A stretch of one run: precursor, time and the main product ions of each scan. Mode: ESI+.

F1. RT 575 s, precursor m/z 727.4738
87.0454   223
145.0809   36
158.9672   38
261.1677   38
704.4637   38
724.7960   36
725.1528   70
725.4897   102
725.8357   149
727.4741   1000

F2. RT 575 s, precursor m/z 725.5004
87.0449   1000
175.1295   148
200.1185   168
203.1251   271
233.1729   135
417.2492   155
533.3351   157
725.4943   672

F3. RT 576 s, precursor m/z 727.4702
87.0461   168
117.0925   34
229.1440   29
591.3765   32
724.8209   89
725.1467   103
725.4954   126
725.8367   153
727.4753   1000

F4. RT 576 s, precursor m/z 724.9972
87.0456   1000
99.0814   221
117.0903   186
200.1201   149
203.1269   175
233.1722   149
457.2798   146
704.9778   239

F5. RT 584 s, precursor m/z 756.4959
87.0437   121
184.8947   27
203.1279   58
204.1301   40
359.2012   31
417.2482   47
707.4614   28
733.4986   36
733.9986   38
756.4951   1000

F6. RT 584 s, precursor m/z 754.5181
87.0455   1000
117.0890   292
145.0850   361
203.1288   633

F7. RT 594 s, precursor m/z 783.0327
87.0458   1000
145.0829   159
203.1260   338
233.1776   135
261.1668   142
417.2451   150
781.1771   193
783.0389   220

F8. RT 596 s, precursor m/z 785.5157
87.0458   254
145.0899   36
203.1276   101
261.1694   56
707.4665   35
782.1820   101
783.1835   123
783.5314   63
783.8704   73
785.5156   1000

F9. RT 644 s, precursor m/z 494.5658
90.9778   119
158.9649   154
162.9969   43
494.5661   1000

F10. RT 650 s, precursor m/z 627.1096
117.0909   357
158.9650   766
216.9245   568
218.9143   252
226.9507   1000
389.2488   391
438.2901   389
447.3064   241
505.3347   297
624.0367   234

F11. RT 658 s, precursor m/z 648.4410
158.9635   82
216.9228   51
226.9508   240
233.1766   48
389.2522   60
438.7855   49
447.2888   59
646.4244   94
646.9395   73
648.4435   1000

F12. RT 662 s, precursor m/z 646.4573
117.0921   751
158.9654   1000
226.9523   917
389.2512   511
438.2899   895
447.2899   485
467.3102   921
505.3371   708
563.3723   568
621.4124   869

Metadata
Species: Mus musculus
MS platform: maXis
Study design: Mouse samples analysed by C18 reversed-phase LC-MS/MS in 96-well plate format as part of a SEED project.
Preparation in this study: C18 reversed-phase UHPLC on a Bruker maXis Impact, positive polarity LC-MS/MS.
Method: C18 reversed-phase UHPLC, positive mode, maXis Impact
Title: SEED - select analysis files
Tags: SEED
Repository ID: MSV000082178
